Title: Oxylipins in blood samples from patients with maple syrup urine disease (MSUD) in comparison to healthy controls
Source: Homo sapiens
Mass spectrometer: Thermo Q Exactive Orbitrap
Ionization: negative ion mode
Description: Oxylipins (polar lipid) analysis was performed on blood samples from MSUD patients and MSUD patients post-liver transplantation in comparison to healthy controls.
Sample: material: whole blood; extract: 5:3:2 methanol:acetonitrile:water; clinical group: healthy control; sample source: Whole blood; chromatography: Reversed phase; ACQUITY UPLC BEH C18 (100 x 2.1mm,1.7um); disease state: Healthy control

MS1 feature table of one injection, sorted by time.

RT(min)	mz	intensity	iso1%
0.67	428.692	4.4e5	-
0.67	161.993	4.4e5	-
0.67	366.739	4.2e5	-
0.67	176.889	3.5e5	-
0.67	241.960	3.5e5	-
0.67	452.698	3.4e5	-
0.67	535.880	3.1e5	-
0.67	454.695	2.8e5	-
0.67	254.817	2.8e5	-
0.67	560.584	2.7e5	-
0.67	325.125	2.6e5	-
0.67	326.772	2.5e5	-
0.67	310.798	2.4e5	-
0.67	354.804	2.4e5	-
0.67	304.790	2.3e5	-
0.68	328.749	4.9e5	-
0.68	340.737	4.8e5	-
0.68	370.734	4.8e5	-
0.68	459.950	4.6e5	-
0.68	386.708	4.3e5	-
0.68	518.599	4.1e5	-
0.68	475.924	3.8e5	-
0.68	486.651	3.7e5	-
0.68	403.988	3.6e5	-
0.68	314.773	3.5e5	-
0.68	288.817	3.3e5	-
0.68	382.714	3.2e5	-
0.68	634.516	3.2e5	-
0.68	504.623	3.0e5	-
0.68	252.840	2.9e5	-
0.68	246.785	2.9e5	-
0.68	132.885	2.8e5	-
0.68	222.868	2.8e5	-
0.68	504.576	2.7e5	-
0.68	440.672	2.6e5	-
0.68	446.663	2.6e5	-
0.68	298.115	2.6e5	-
0.68	424.699	2.5e5	-
0.68	236.866	2.4e5	-
0.68	308.801	2.3e5	-
0.68	378.723	2.1e5	-
0.68	256.767	5.0e5	-
0.68	500.628	4.3e5	-
0.68	334.694	4.2e5	-
0.68	430.643	4.2e5	-
0.68	346.728	4.1e5	-
0.68	176.009	4.0e5	-
0.68	352.763	4.0e5	-
0.68	354.760	3.9e5	-
0.68	658.433	3.8e5	-
0.68	461.947	3.7e5	-
0.68	606.515	3.7e5	-
0.68	164.953	3.7e5	-
0.68	702.414	3.6e5	-
0.68	700.417	3.6e5	-
0.68	230.810	3.6e5	-
0.68	417.965	3.6e5	-
0.68	526.541	3.6e5	-
0.68	186.828	3.6e5	-
0.68	218.994	3.5e5	-
0.68	306.741	3.5e5	-
0.68	698.420	3.4e5	-
0.68	522.547	3.4e5	-
0.68	360.752	3.3e5	-
0.68	516.601	3.2e5	-
0.68	576.557	2.9e5	-
0.68	290.767	2.9e5	-
0.68	190.017	2.8e5	-
0.68	477.921	2.8e5	-
0.68	388.658	2.8e5	-
0.68	650.490	2.7e5	-
0.68	716.392	2.5e5	-
0.68	350.766	2.4e5	-
0.68	520.595	2.4e5	-
0.68	652.487	2.4e5	-
0.68	668.466	2.3e5	-
0.68	380.673	2.3e5	-
0.68	299.919	2.3e5	-
0.68	443.976	2.2e5	-
0.68	630.479	2.2e5	-
0.68	422.658	2.0e5	-
0.69	644.456	4.9e5	-
0.69	392.653	4.9e5	-
0.69	478.620	4.8e5	-
0.69	260.761	4.7e5	-
0.69	524.544	4.6e5	-
0.69	219.033	4.5e5	-
0.69	582.503	4.4e5	-
0.69	188.020	4.2e5	-
0.69	183.962	4.2e5	-
0.69	584.500	4.0e5	-
0.69	310.115	3.8e5	-
0.69	512.565	3.8e5	-
0.69	197.939	3.7e5	-
0.69	131.035	3.6e5	-
0.69	612.507	3.6e5	-
0.69	536.577	3.6e5	-
0.69	660.430	3.5e5	-
0.69	394.650	3.5e5	-
0.69	570.523	3.3e5	-
0.69	684.443	3.2e5	-
0.69	488.602	3.0e5	-
0.69	464.588	3.0e5	-
0.69	438.632	3.0e5	-
0.69	144.966	2.8e5	-
0.69	586.497	2.7e5	-
0.69	446.617	2.7e5	-
0.69	466.585	2.7e5	-
0.69	533.883	2.6e5	-
0.69	283.104	2.6e5	-
0.69	364.747	2.5e5	-
0.69	206.001	2.4e5	-
0.69	454.606	2.3e5	-
0.69	308.099	2.2e5	-
0.69	420.708	2.2e5	-
0.69	334.912	2.1e5	-
0.69	774.350	2.1e5	-
0.69	187.990	2.1e5	-
0.69	598.477	1.9e5	-
0.70	548.557	4.8e5	-
0.70	180.066	4.3e5	-
0.70	414.670	4.1e5	-
0.70	225.986	4.1e5	-
0.70	496.591	3.9e5	-
0.70	204.941	3.2e5	-
0.70	580.506	3.0e5	-
0.70	347.084	2.8e5	-
0.70	388.014	2.7e5	-
0.70	517.909	2.4e5	-
0.70	210.065	2.2e5	-
0.70	328.757	2.1e5	-
0.70	117.018	4.5e5	-
0.70	272.992	4.2e5	-
0.70	534.580	4.1e5	-
0.70	638.465	4.0e5	-
0.70	402.690	3.9e5	-
0.70	260.980	3.9e5	-
0.70	656.436	3.6e5	-
0.70	592.536	3.3e5	-
0.70	276.077	3.2e5	-
0.70	682.445	3.0e5	-
0.70	554.549	2.9e5	-
0.70	594.535	2.9e5	-
0.70	274.989	2.9e5	-
0.70	344.778	2.7e5	-
0.70	404.687	2.6e5	-
0.70	480.616	2.3e5	-
0.71	564.531	4.1e5	-
0.71	217.048	3.7e5	-
0.71	362.749	3.6e5	-
0.71	400.693	3.6e5	-
0.71	267.073	3.4e5	-
0.71	532.582	3.2e5	-
0.71	326.760	2.8e5	-
0.71	288.966	2.8e5	-
0.71	389.787	2.2e5	-
0.71	276.953	2.0e5	-
0.71	130.050	1.8e5	-
0.71	346.924	1.8e5	-
0.71	366.109	1.8e5	-
0.71	204.994	4.9e5	-
0.71	395.096	4.6e5	-
0.71	258.057	3.9e5	-
0.71	346.775	3.1e5	-
0.71	281.036	3.1e5	-
0.71	224.061	3.1e5	-
0.71	348.921	2.8e5	-
0.71	288.922	2.6e5	-
0.71	320.063	2.3e5	-
0.71	214.048	2.3e5	-
0.71	116.034	2.2e5	-
0.71	217.018	1.8e5	-
0.71	289.069	1.7e5	-
0.71	281.054	1.7e5	-
0.71	436.682	1.7e5	-
0.71	420.109	1.4e5	-
0.72	171.007	4.4e5	-
0.72	418.113	4.1e5	-
0.72	459.913	2.8e5	-
0.72	178.050	2.4e5	-
0.72	364.895	2.2e5	-
0.72	130.943	2.2e5	-
0.72	105.018	2.1e5	-
0.72	173.004	1.8e5	-
0.72	242.080	1.8e5	-
0.72	100.932	1.6e5	-
0.72	655.109	1.4e5	-
0.72	191.055	4.2e5	-
0.72	212.886	3.2e5	-
0.72	671.083	2.4e5	-
0.72	230.857	2.3e5	-
0.72	140.011	2.3e5	-
0.72	157.036	1.8e5	-
0.72	634.130	1.3e5	-
0.73	115.919	3.0e5	-
0.73	210.848	1.8e5	-
0.73	182.856	1.6e5	-
0.73	178.858	3.5e5	-
0.73	216.070	3.3e5	-
0.73	174.860	3.3e5	-
